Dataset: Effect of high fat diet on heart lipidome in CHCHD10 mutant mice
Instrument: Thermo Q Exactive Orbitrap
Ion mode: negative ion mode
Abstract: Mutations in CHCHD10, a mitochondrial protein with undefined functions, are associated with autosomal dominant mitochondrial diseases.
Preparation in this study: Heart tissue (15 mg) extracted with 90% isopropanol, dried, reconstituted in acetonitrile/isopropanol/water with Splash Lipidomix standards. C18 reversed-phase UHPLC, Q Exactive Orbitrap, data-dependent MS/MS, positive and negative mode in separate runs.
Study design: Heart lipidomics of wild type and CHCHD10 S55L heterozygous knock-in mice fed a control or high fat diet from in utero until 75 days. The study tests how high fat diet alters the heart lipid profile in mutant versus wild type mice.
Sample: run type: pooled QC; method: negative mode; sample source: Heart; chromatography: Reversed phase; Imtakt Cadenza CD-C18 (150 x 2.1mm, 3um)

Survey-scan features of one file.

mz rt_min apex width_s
957.636 6.60 2.9e5 6
646.337 6.60 1.6e5 11
225.040 6.60 1.1e5 16
623.216 6.60 1.0e5 5
592.324 6.62 3.9e5 8
699.244 6.62 3.0e5 8
660.311 6.62 1.2e5 6
567.325 6.62 9.1e4 5
271.046 6.62 8.3e4 20
1199.647 6.62 4.3e5 6
594.343 6.62 2.4e5 6
514.306 6.62 1.7e5 6
1079.663 6.62 1.3e5 4
464.314 6.64 4.0e5 7
698.237 6.64 1.6e5 8
580.361 6.64 1.5e5 6
751.268 6.64 1.1e5 8
701.247 6.64 8.8e4 5
645.335 6.64 4.0e5 9
684.299 6.64 3.2e5 9
1221.630 6.64 1.9e5 5
683.280 6.64 1.8e5 9
576.307 6.64 1.5e5 7
803.282 6.64 1.3e5 6
691.329 6.64 1.0e5 5
694.243 6.64 9.5e4 5
735.295 6.65 3.2e5 9
695.428 6.65 2.8e5 8
719.279 6.65 1.9e5 9
729.278 6.65 1.9e5 8
697.356 6.65 1.4e5 10
758.423 6.65 1.0e5 4
231.087 6.65 1.0e5 43
752.283 6.65 8.8e4 9
1094.652 6.66 1.1e5 6
465.318 6.66 8.5e4 7
511.304 6.67 1.8e5 8
595.319 6.69 6.2e5 9
459.294 6.71 6.3e5 34
671.267 6.71 2.8e5 6
557.363 6.71 2.1e5 7
795.274 6.73 5.0e5 6
681.296 6.73 4.5e5 7
537.320 6.74 9.3e4 7
550.352 6.76 7.4e5 8
645.289 6.76 1.1e5 7
391.272 6.77 3.2e5 7
548.302 6.78 3.3e5 7
521.283 6.78 1.3e5 8
531.311 6.78 8.6e4 7
485.306 6.79 9.2e4 7
618.339 6.79 8.7e4 7
689.323 6.80 1.6e5 9
504.310 6.80 5.6e5 8
556.352 6.82 1.1e5 6
307.264 6.82 8.8e4 8
620.359 6.85 3.0e5 9
593.340 6.85 1.3e5 7
717.346 6.88 1.3e5 8
640.246 6.90 1.3e5 9
580.362 6.90 1.1e5 9
918.990 6.90 9.0e4 5
552.367 6.91 5.3e5 7
895.556 6.91 3.1e5 6
579.291 6.91 2.5e5 7
494.242 6.91 1.9e5 8
948.595 6.91 1.3e5 6
537.234 6.91 9.7e4 6
618.249 6.91 9.6e4 7
521.261 6.92 5.8e5 9
873.574 6.92 4.9e5 6
536.208 6.92 3.9e5 6
566.241 6.92 2.3e5 7
694.430 6.92 1.3e5 9
588.232 6.92 1.1e5 8
611.229 6.92 1.0e5 6
577.212 6.92 8.5e4 7
572.258 6.93 4.6e5 8
970.577 6.93 1.0e5 5
596.283 6.93 9.2e4 7
534.261 6.94 3.5e5 8
556.243 6.94 2.4e5 8
520.245 6.94 1.8e5 8
896.558 6.94 1.4e5 6
634.229 6.94 1.3e5 8
589.251 6.96 1.1e5 9
624.230 6.96 8.3e4 8
347.040 6.97 1.0e5 49
647.350 7.00 6.6e5 10
472.364 7.00 2.1e5 8
540.352 7.01 9.4e4 8
283.264 7.03 2.9e5 8
574.317 7.04 4.3e5 8
648.354 7.04 2.6e5 9
671.304 7.04 1.5e5 8
557.325 7.04 1.0e5 10
511.321 7.04 9.2e4 6
547.298 7.05 1.6e5 7
534.282 7.05 8.4e4 7
466.294 7.06 8.0e5 8
646.375 7.06 9.5e4 6
438.300 7.07 1.5e5 7
560.277 7.07 2.0e5 8
562.224 7.07 1.8e5 8
592.257 7.07 1.3e5 8
546.260 7.07 1.1e5 7
520.258 7.07 1.1e5 8
925.606 7.08 1.5e5 5
582.259 7.08 1.5e5 8
530.286 7.09 8.7e5 8
598.274 7.09 2.9e5 8
499.384 7.09 1.1e5 7
947.587 7.09 1.0e5 6
309.280 7.10 4.3e5 7
498.380 7.10 3.6e5 7
547.277 7.10 3.2e5 9
531.290 7.10 2.2e5 8
666.262 7.10 8.4e4 8
566.368 7.11 1.3e5 7
271.228 7.17 7.9e5 7
704.338 7.18 1.1e5 7
585.352 7.19 1.9e5 7
558.334 7.19 1.1e5 7
508.341 7.19 1.1e5 7
620.335 7.19 1.0e5 7
636.350 7.20 3.3e5 8
464.317 7.22 1.2e5 7
550.317 7.23 3.6e5 7
533.327 7.23 9.3e4 7
523.298 7.23 1.5e5 7
487.322 7.23 1.0e5 7
647.306 7.24 1.2e5 7
437.268 7.26 1.1e5 11
594.379 7.28 2.5e5 8
327.291 7.32 1.0e5 9
626.349 7.33 1.5e5 8
516.391 7.33 1.2e5 10
524.396 7.35 8.8e4 10
756.308 7.41 9.5e4 4
576.332 7.42 2.6e5 6
772.324 7.42 1.6e5 5
721.327 7.42 1.2e5 3
382.221 7.42 1.2e5 4
694.307 7.42 1.0e5 4
654.344 7.42 9.9e4 5
580.326 7.42 8.3e4 7
365.231 7.44 2.0e5 7
709.440 7.44 1.1e5 5
1244.684 7.44 1.1e5 3
755.295 7.44 1.0e5 12
1227.699 7.46 4.2e5 4
549.313 7.46 2.4e5 6
627.328 7.46 2.3e5 6
820.608 7.46 2.0e5 4
1149.684 7.46 1.9e5 8
699.324 7.46 1.9e5 8
1110.720 7.46 1.5e5 5
380.166 7.46 1.5e5 4
1084.699 7.46 9.9e4 7
1108.715 7.47 7.9e5 11
568.325 7.47 7.7e5 10
1143.696 7.47 5.5e5 10
1175.686 7.47 3.0e5 5
716.293 7.47 2.8e5 6
482.315 7.47 2.2e5 9
577.334 7.47 1.5e5 6
294.179 7.47 9.0e4 4
1465.968 7.48 5.0e5 173
638.355 7.48 4.3e5 13
568.000 7.48 2.5e5 8
691.001 7.48 2.1e5 8
513.337 7.48 1.9e5 6
1003.673 7.49 3.8e5 9
1205.703 7.49 2.2e5 9
698.320 7.50 5.8e5 13
293.176 7.50 4.4e5 14
713.285 7.50 3.2e5 5
612.388 7.50 2.6e5 4
1221.682 7.50 2.3e5 10
568.712 7.50 2.0e5 6
1081.697 7.51 5.8e5 10
1144.699 7.51 3.0e5 11
652.324 7.52 6.3e5 14
612.351 7.52 5.5e5 7
1109.720 7.52 5.0e5 9
667.376 7.52 3.4e5 6
1228.703 7.53 2.7e5 10
1176.699 7.54 3.2e5 12
683.344 7.54 3.0e5 14
271.228 7.54 2.9e5 6
1222.685 7.54 1.9e5 9
716.292 7.54 2.9e5 6
1004.676 7.54 2.4e5 5
283.264 7.54 1.6e5 9
709.440 7.54 1.6e5 6
640.293 7.54 1.4e5 3
1289.669 7.54 1.3e5 3
594.377 7.55 7.2e5 8
669.313 7.55 1.4e5 4
1243.673 7.55 1.2e5 7
704.337 7.56 8.0e5 17
1211.684 7.56 2.3e5 11
1110.720 7.56 1.7e5 2
682.339 7.56 6.6e5 14
714.291 7.56 2.7e5 14
1177.701 7.56 2.2e5 6
694.994 7.56 1.7e5 5
485.338 7.56 1.4e5 3
668.381 7.56 1.2e5 6
548.297 7.56 1.2e5 7
506.324 7.57 2.1e5 7
1150.686 7.57 1.4e5 3
236.105 7.57 1.0e5 3
781.272 7.57 1.0e5 6
688.321 7.58 3.2e5 12
705.340 7.58 3.0e5 7
1244.684 7.58 1.5e5 4
1295.687 7.58 1.1e5 5
621.335 7.58 9.4e5 10
626.320 7.58 3.7e5 16
1162.721 7.58 8.6e4 3
666.400 7.58 8.6e4 4
653.341 7.60 4.6e5 8
720.311 7.60 2.8e5 9
772.324 7.60 2.0e5 9
750.327 7.60 1.6e5 8
705.310 7.60 1.1e5 9
766.307 7.61 2.2e5 11
406.145 7.61 1.4e5 6
694.308 7.61 1.2e5 10
628.317 7.61 1.2e5 7
721.327 7.63 1.6e5 9
1170.715 7.63 1.1e5 5
604.115 7.64 2.2e5 6
566.347 7.64 8.5e4 11
593.085 7.64 1.8e5 7
564.331 7.64 1.3e5 13
715.337 7.64 1.1e5 9
387.035 7.64 1.1e5 6
671.101 7.64 9.9e4 6
329.047 7.64 9.3e4 7
834.295 7.64 9.0e4 9
620.104 7.65 5.4e5 7
450.299 7.65 4.4e5 9
513.063 7.65 3.8e5 7
603.114 7.66 5.0e5 8
560.107 7.66 8.4e4 6
692.451 7.70 8.9e4 5
575.329 7.71 1.0e5 7
323.259 7.73 5.2e5 8
602.348 7.74 2.4e5 8
700.245 7.74 8.9e4 4
1071.660 7.75 2.2e5 6
662.275 7.75 1.5e5 15
1088.648 7.75 9.2e4 5
632.258 7.76 2.5e5 15
984.150 7.76 1.1e5 7
648.222 7.76 1.0e5 4
627.257 7.76 8.9e4 3
1003.673 7.77 9.1e5 12
564.269 7.77 6.1e5 13
231.931 7.77 3.0e5 27
1488.910 7.77 1.7e5 11
1484.987 7.77 1.7e5 7
1067.569 7.77 1.5e5 7
605.174 7.77 1.4e5 7
594.289 7.77 1.4e5 4
570.279 7.77 1.2e5 3
1506.967 7.77 1.2e5 5
693.220 7.77 1.2e5 5
1166.990 7.77 9.2e4 8
578.346 7.77 9.0e4 12
538.268 7.78 4.1e5 16
1083.534 7.78 2.2e5 4
1046.591 7.78 1.5e5 11
658.190 7.78 1.3e5 7
583.239 7.78 1.1e5 6
563.231 7.80 3.1e5 8
1014.537 7.80 3.0e5 6
1000.585 7.80 2.9e5 8
564.287 7.80 1.9e5 7
621.237 7.81 6.8e5 8
672.336 7.81 2.6e5 2
1081.138 7.81 1.7e5 4
1119.583 7.81 1.5e5 4
1442.942 7.82 9.3e5 7
1464.923 7.82 9.2e5 7
610.267 7.82 7.0e5 11
1051.596 7.82 5.2e5 12
283.263 7.82 5.0e5 8
1486.905 7.82 3.8e5 8
1480.893 7.82 2.8e5 7
1059.602 7.82 2.1e5 10
1495.853 7.82 2.0e5 3
543.305 7.82 1.8e5 9
999.582 7.83 5.6e5 8
346.055 7.83 2.4e5 3
628.240 7.83 2.3e5 8
667.394 7.83 2.0e5 6
480.576 7.83 1.6e5 4
1113.566 7.83 1.5e5 9
1498.862 7.83 1.5e5 5
1062.565 7.83 8.3e4 9
1045.578 7.84 3.5e5 8
1081.584 7.84 3.3e5 11
678.255 7.84 3.0e5 14
625.231 7.84 2.8e5 11
480.584 7.84 2.0e5 8
599.208 7.84 1.8e5 8
1041.568 7.84 1.3e5 6
544.279 7.85 1.5e5 9
601.271 7.85 1.4e5 6
617.288 7.85 2.9e5 15
1001.587 7.85 1.3e5 7
480.039 7.86 1.5e5 3
987.640 7.86 1.4e5 2
559.379 7.86 1.2e5 4
1487.908 7.86 3.4e5 10
579.290 7.86 3.1e5 12
673.366 7.86 2.2e5 8
679.258 7.86 1.0e5 11
1053.601 7.86 1.0e5 10
1103.563 7.88 1.8e5 6
1482.900 7.88 9.2e4 9
616.284 7.89 9.4e5 15
506.325 7.89 7.4e5 8
600.268 7.89 4.9e5 16
421.272 7.89 2.3e5 8
539.271 7.89 1.2e5 9
701.262 7.89 1.0e5 8
684.272 7.89 2.4e5 9
581.261 7.89 2.0e5 14
540.265 7.89 1.4e5 8
540.331 7.89 8.8e4 12
1068.583 7.91 2.6e5 13
456.161 7.91 2.5e5 10
430.161 7.91 1.8e5 9
606.255 7.91 1.7e5 8
668.256 7.92 1.4e5 8
700.245 7.92 9.4e4 6
633.276 7.93 2.3e5 8
472.155 7.93 1.7e5 7
514.166 7.94 3.3e5 8
738.396 7.94 2.1e5 5
739.399 7.94 1.7e5 6
637.353 7.94 1.1e5 14
283.243 7.94 9.4e4 7
427.158 7.95 6.1e5 7
446.132 7.95 5.8e5 7
462.127 7.95 1.6e5 7
754.391 7.95 1.1e5 4
503.113 7.95 8.9e4 5
685.246 7.95 8.5e4 6
499.114 7.95 8.3e4 4
448.129 7.95 2.0e5 7
475.163 7.95 1.3e5 8
505.113 7.96 1.3e5 6
473.162 7.96 9.5e4 7
447.135 7.97 1.7e5 8
457.191 7.97 1.5e5 6
488.074 7.97 1.1e5 6
490.071 7.97 1.1e5 5
622.375 8.02 8.3e4 9
494.325 8.05 1.9e5 8
691.338 8.05 8.5e4 10
623.350 8.06 8.3e5 9
552.367 8.07 4.9e5 8
717.354 8.09 1.9e5 9
661.366 8.11 8.5e4 9
648.391 8.16 1.4e5 8
576.333 8.25 3.6e5 16
513.337 8.25 9.4e4 9
673.320 8.25 9.3e4 7
549.316 8.26 1.5e5 7
559.343 8.26 1.1e5 9
722.462 8.28 1.3e5 11
582.378 8.29 4.6e5 9
554.383 8.31 1.9e5 10
675.382 8.37 5.4e5 9
539.353 8.37 2.5e5 8
464.075 8.37 1.5e5 7
519.151 8.37 9.8e4 8
575.329 8.38 7.6e5 7
490.167 8.38 3.7e5 9
585.358 8.38 3.5e5 8
929.360 8.38 2.9e5 8
451.164 8.38 2.5e5 9
577.325 8.38 2.5e5 8
699.336 8.38 1.7e5 12
406.161 8.38 1.4e5 12
466.071 8.38 1.4e5 7
1043.337 8.38 1.0e5 12
265.148 8.38 9.6e4 8
508.213 8.38 9.2e4 8
946.350 8.39 6.9e5 8
690.396 8.39 5.9e5 7
919.331 8.39 2.2e5 7
478.114 8.39 2.1e5 8
433.191 8.39 2.1e5 8
494.161 8.39 1.2e5 9
